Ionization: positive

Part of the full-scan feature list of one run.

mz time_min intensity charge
486.498 15.12 1.4e1 -
449.258 15.12 1.3e1 -
542.195 15.12 1.2e1 -
355.274 15.12 8.1e0 -
548.518 15.13 4.1e1 -
608.610 15.13 3.6e1 -
504.462 15.13 1.5e1 -
563.551 15.13 1.4e1 -
506.473 15.14 2.9e1 -
338.354 15.14 1.3e1 -
626.662 15.14 1.2e1 -
100.961 15.15 3.3e1 -
596.607 15.15 2.9e1 -
610.632 15.15 2.4e1 -
578.190 15.15 1.3e1 -
112.121 15.15 1.2e1 -
149.024 15.15 1.1e1 -
514.541 15.15 1.1e1 -
524.516 15.15 4.3e1 -
566.564 15.15 4.1e1 -
552.538 15.15 3.9e1 -
146.983 15.15 2.5e1 -
456.467 15.15 1.4e1 -
505.457 15.15 1.3e1 -
113.521 15.15 1.3e1 -
138.981 15.16 4.6e1 -
453.788 15.16 3.9e1 -
560.509 15.16 2.6e1 -
591.568 15.16 2.1e1 -
628.576 15.16 1.9e1 -
484.496 15.16 1.8e1 -
528.543 15.16 1.8e1 -
547.496 15.16 1.5e1 -
165.991 15.17 4.9e1 -
505.252 15.17 4.9e1 -
536.517 15.17 4.8e1 -
117.962 15.17 3.4e1 -
652.662 15.17 1.9e1 -
480.454 15.17 1.9e1 -
124.963 15.17 1.2e1 -
486.504 15.17 1.1e1 -
110.019 15.18 4.2e1 -
454.436 15.18 1.6e1 -
670.611 15.18 1.3e1 -
661.644 15.18 1.2e1 -
223.986 15.19 5.3e1 -
125.970 15.19 1.5e1 -
136.022 15.19 1.5e1 -
927.234 15.19 1.1e1 -
594.598 15.20 3.1e1 -
553.553 15.20 2.2e1 -
639.130 15.20 2.1e1 -
113.964 15.20 2.1e1 -
545.476 15.20 1.4e1 -
515.362 15.20 1.3e1 -
179.995 15.20 9.1e0 -
564.553 15.20 4.4e1 -
520.490 15.20 2.8e1 -
183.963 15.20 1.6e1 -
188.978 15.20 9.1e0 -
674.676 15.21 1.7e1 -
535.501 15.21 1.6e1 -
686.657 15.21 1.4e1 -
693.682 15.21 1.1e1 -
109.516 15.21 1.0e1 -
380.337 15.21 9.1e0 -
507.266 15.22 4.7e1 -
101.010 15.22 4.5e1 -
568.584 15.22 4.0e1 -
580.579 15.22 3.5e1 -
496.479 15.22 3.2e1 -
532.483 15.22 2.6e1 -
156.991 15.22 2.2e1 -
270.098 15.22 1.9e1 -
587.530 15.22 1.6e1 -
602.565 15.23 2.8e1 -
595.603 15.23 2.5e1 -
577.552 15.23 2.2e1 -
567.573 15.23 2.0e1 -
676.675 15.23 1.7e1 -
514.511 15.23 1.4e1 -
540.201 15.23 9.1e0 -
610.619 15.24 3.1e1 -
660.649 15.24 2.9e1 -
565.541 15.24 2.4e1 -
113.518 15.24 2.1e1 -
137.964 15.24 1.4e1 -
223.993 15.25 5.5e1 -
284.912 15.25 4.7e1 -
604.583 15.25 4.2e1 -
508.489 15.25 3.7e1 -
526.532 15.25 3.6e1 -
494.814 15.25 2.5e1 -
498.500 15.25 2.4e1 -
630.594 15.25 2.3e1 -
688.684 15.25 1.8e1 -
111.279 15.25 1.7e1 -
311.262 15.25 1.7e1 -
246.880 15.25 1.5e1 -
533.511 15.25 9.1e0 -
510.504 15.25 4.6e1 -
508.481 15.26 3.4e1 -
593.578 15.26 2.4e1 -
109.520 15.26 1.1e1 -
114.016 15.27 3.1e1 -
539.191 15.27 3.0e1 -
553.556 15.27 2.3e1 -
507.470 15.27 1.8e1 -
601.534 15.27 1.6e1 -
101.967 15.27 1.5e1 -
102.087 15.27 1.0e1 -
424.381 15.27 8.4e0 -
550.538 15.28 4.6e1 -
286.906 15.28 2.8e1 -
539.535 15.28 2.6e1 -
113.966 15.28 2.6e1 -
470.478 15.28 1.9e1 -
597.619 15.28 1.9e1 -
357.251 15.28 1.4e1 -
555.553 15.28 1.3e1 -
147.952 15.28 1.3e1 -
633.449 15.28 1.1e1 -
112.964 15.28 7.4e0 -
156.993 15.29 2.8e1 -
523.503 15.29 2.1e1 -
518.462 15.29 2.0e1 -
497.492 15.29 1.7e1 -
136.025 15.29 1.3e1 -
608.614 15.30 3.8e1 -
600.549 15.30 2.6e1 -
511.508 15.30 2.4e1 -
544.482 15.30 2.3e1 -
509.501 15.30 1.7e1 -
207.018 15.30 1.3e1 -
284.916 15.31 4.9e1 -
241.884 15.31 2.5e1 -
244.887 15.31 2.2e1 -
125.971 15.31 1.3e1 -
706.693 15.31 1.1e1 -
578.561 15.31 5.5e1 -
618.595 15.31 4.4e1 -
596.612 15.31 4.2e1 -
577.545 15.31 2.5e1 -
645.615 15.31 1.4e1 -
102.074 15.31 7.8e0 -
186.978 15.32 5.5e1 -
552.553 15.32 5.3e1 -
650.654 15.32 3.6e1 -
512.512 15.32 3.1e1 -
525.521 15.32 2.5e1 -
630.604 15.32 2.4e1 -
607.612 15.32 2.1e1 -
572.497 15.32 2.1e1 -
547.497 15.32 1.9e1 -
492.443 15.32 1.9e1 -
522.509 15.33 4.9e1 -
165.992 15.33 4.7e1 -
634.627 15.33 3.9e1 -
110.017 15.33 3.3e1 -
626.581 15.33 2.4e1 -
656.600 15.33 2.3e1 -
507.273 15.34 4.8e1 -
506.474 15.34 2.3e1 -
244.888 15.34 2.3e1 -
103.959 15.34 2.1e1 -
441.317 15.34 2.1e1 -
102.507 15.34 1.8e1 -
137.968 15.34 1.5e1 -
647.617 15.34 1.5e1 -
642.592 15.34 1.2e1 -
639.662 15.34 1.1e1 -
100.959 15.35 3.2e1 -
648.650 15.35 3.1e1 -
688.672 15.35 1.9e1 -
524.515 15.36 5.4e1 -
552.542 15.36 5.3e1 1
592.579 15.36 4.7e1 -
481.306 15.36 1.9e1 -
530.467 15.36 1.7e1 -
661.633 15.36 1.6e1 -
507.463 15.36 1.2e1 -
554.567 15.36 4.7e1 -
601.541 15.36 1.8e1 -
606.601 15.37 4.4e1 -
114.013 15.37 2.5e1 -
494.824 15.37 2.4e1 -
101.965 15.37 1.9e1 -
112.081 15.37 1.1e1 -
519.460 15.37 1.1e1 -
578.574 15.38 4.7e1 -
588.553 15.38 4.2e1 -
604.583 15.38 4.1e1 -
540.548 15.38 3.9e1 -
648.633 15.38 3.6e1 -
579.566 15.38 3.0e1 -
673.636 15.38 1.5e1 -
113.521 15.38 1.4e1 -
470.470 15.38 1.3e1 -
671.620 15.38 1.3e1 -
566.558 15.39 5.6e1 -
548.518 15.39 5.1e1 -
526.531 15.39 3.9e1 -
602.564 15.39 3.6e1 -
600.537 15.39 3.2e1 -
117.963 15.39 3.1e1 -
468.457 15.39 2.4e1 -
465.262 15.39 2.1e1 -
167.989 15.39 1.5e1 -
657.623 15.39 1.3e1 -
136.020 15.39 1.3e1 -
516.447 15.39 1.3e1 -
284.916 15.40 5.4e1 -
568.573 15.40 3.9e1 -
646.630 15.40 3.7e1 -
577.561 15.40 3.4e1 -
539.534 15.40 2.7e1 -
595.598 15.40 2.5e1 -
543.185 15.40 1.2e1 -
664.664 15.41 3.1e1 -
453.785 15.41 3.1e1 -
614.570 15.41 3.0e1 -
672.638 15.41 2.5e1 -
617.575 15.41 1.9e1 -
182.195 15.41 1.6e1 -
524.521 15.42 4.9e1 -
496.485 15.42 3.6e1 -
567.566 15.42 3.3e1 -
110.018 15.42 3.3e1 -
494.471 15.42 3.0e1 -
505.461 15.42 1.3e1 -
140.960 15.42 1.3e1 -
520.488 15.42 3.5e1 -
658.634 15.42 2.7e1 -
631.599 15.42 1.4e1 -
591.565 15.43 2.9e1 -
466.431 15.43 2.4e1 -
656.614 15.43 2.3e1 -
688.659 15.43 2.0e1 -
137.964 15.43 1.7e1 -
608.613 15.44 5.2e1 -
582.600 15.44 3.7e1 -
114.015 15.44 2.3e1 -
927.249 15.44 2.1e1 -
661.636 15.44 1.7e1 -
608.603 15.45 4.8e1 -
142.989 15.45 4.1e1 -
715.188 15.45 2.3e1 -
601.560 15.45 2.0e1 -
357.257 15.45 1.6e1 -
592.585 15.46 5.1e1 -
534.503 15.46 4.8e1 -
540.543 15.46 4.8e1 -
512.525 15.46 3.7e1 -
546.503 15.46 3.2e1 -
619.600 15.46 3.1e1 -
486.496 15.46 1.3e1 -
691.687 15.46 1.1e1 -
537.512 15.47 3.0e1 -
660.648 15.47 2.8e1 -
555.571 15.47 2.6e1 -
553.553 15.47 2.6e1 -
562.527 15.47 5.6e1 -
101.508 15.47 3.8e1 -
607.609 15.47 3.0e1 -
676.656 15.47 3.0e1 -
692.698 15.47 2.0e1 -
659.616 15.47 2.0e1 -
630.589 15.48 4.3e1 -
560.510 15.48 3.1e1 -
146.978 15.48 3.1e1 -
597.626 15.48 2.0e1 -
643.589 15.48 1.7e1 -
566.561 15.49 5.6e1 -
590.562 15.49 5.2e1 -
313.270 15.49 5.2e1 -
620.611 15.49 4.6e1 -
618.600 15.49 4.4e1 -
630.599 15.49 3.9e1 -
577.545 15.49 3.1e1 -
241.887 15.49 2.6e1 -
627.588 15.49 1.6e1 -
380.334 15.49 1.5e1 -
125.970 15.49 1.2e1 -
720.738 15.49 1.1e1 -
284.911 15.50 5.6e1 -
604.586 15.50 4.8e1 -
549.526 15.50 2.4e1 -
558.508 15.50 2.1e1 -
561.512 15.50 2.1e1 -
533.485 15.50 1.8e1 -
124.967 15.50 1.3e1 -
465.420 15.50 1.1e1 -
650.652 15.51 4.1e1 1
605.576 15.51 2.9e1 -
518.471 15.51 2.1e1 -
156.993 15.51 2.0e1 -
675.668 15.51 1.8e1 -
456.458 15.51 1.3e1 -
170.099 15.51 1.2e1 -
499.500 15.51 1.2e1 -
461.365 15.51 1.2e1 -
493.469 15.51 1.1e1 -
464.421 15.51 7.1e0 -
540.555 15.52 5.2e1 -
508.489 15.52 3.7e1 -
593.587 15.52 3.7e1 -
624.643 15.52 3.6e1 -
623.634 15.52 2.3e1 -
494.822 15.52 2.1e1 -
247.881 15.52 1.6e1 -
137.967 15.52 1.5e1 -
510.501 15.53 4.9e1 -
588.547 15.53 3.9e1 -
532.480 15.53 3.6e1 -
644.620 15.53 2.7e1 -
256.909 15.53 2.3e1 -
527.533 15.53 2.2e1 -
514.539 15.53 2.1e1 -
647.646 15.53 2.0e1 -
470.474 15.53 1.5e1 -
680.712 15.53 1.4e1 -
505.472 15.53 1.0e1 -
554.564 15.53 4.5e1 -
614.566 15.53 3.6e1 -
138.979 15.53 3.5e1 -
589.553 15.53 3.0e1 -
525.523 15.53 2.9e1 -
677.670 15.53 1.9e1 -
668.606 15.53 1.6e1 -
618.590 15.54 5.5e1 -
422.371 15.54 1.3e1 -
545.490 15.54 1.1e1 -
472.476 15.54 7.3e0 -
223.989 15.55 5.6e1 1
648.649 15.55 4.6e1 -
146.982 15.55 3.0e1 -
244.887 15.55 2.8e1 -
555.570 15.55 2.8e1 -
506.477 15.55 2.7e1 -
656.619 15.55 2.1e1 -
702.688 15.55 1.9e1 -
495.481 15.55 1.6e1 -
113.518 15.55 1.1e1 -
109.519 15.55 8.1e0 -
582.597 15.56 4.4e1 -
568.584 15.56 4.4e1 -
114.017 15.56 2.8e1 -
672.634 15.56 2.6e1 -
666.661 15.56 2.3e1 -
113.966 15.56 1.6e1 -
508.259 15.56 1.1e1 -
620.621 15.57 4.8e1 -
560.519 15.57 4.1e1 -
702.673 15.57 2.0e1 -
629.598 15.57 1.8e1 -
693.694 15.57 1.7e1 -
683.649 15.57 1.5e1 -
516.436 15.57 1.4e1 -
484.383 15.57 1.2e1 -
597.497 15.57 1.2e1 -
522.503 15.58 5.2e1 -
575.418 15.58 9.1e0 -
714.543 15.58 8.1e0 -
567.567 15.58 4.5e1 -
633.609 15.58 2.8e1 -
596.606 15.59 4.8e1 -
652.665 15.59 3.4e1 -
692.726 15.59 1.9e1 -
156.991 15.59 1.8e1 -
551.533 15.60 4.2e1 -
553.554 15.60 3.5e1 -
492.462 15.60 1.7e1 -
604.581 15.61 5.2e1 -
632.614 15.61 4.6e1 -
688.682 15.61 2.7e1 -
649.638 15.61 2.7e1 -
570.581 15.61 2.1e1 -
521.493 15.61 1.8e1 -
504.440 15.61 1.6e1 -
115.967 15.62 3.9e1 -
523.501 15.62 2.7e1 -
603.554 15.62 2.5e1 -
651.664 15.62 2.4e1 -
401.286 15.62 1.9e1 -
700.672 15.62 1.9e1 -
507.463 15.62 1.4e1 -
371.302 15.62 1.1e1 -
137.967 15.62 1.1e1 -
618.601 15.63 5.3e1 -
602.575 15.63 4.5e1 -
588.544 15.63 4.1e1 -
591.567 15.63 3.8e1 -
286.909 15.63 2.5e1 -
558.495 15.63 1.9e1 -
473.364 15.63 1.1e1 -
142.994 15.64 3.3e1 -
635.632 15.64 2.8e1 -
569.587 15.64 2.3e1 -
610.624 15.64 5.0e1 1
632.604 15.64 4.4e1 -
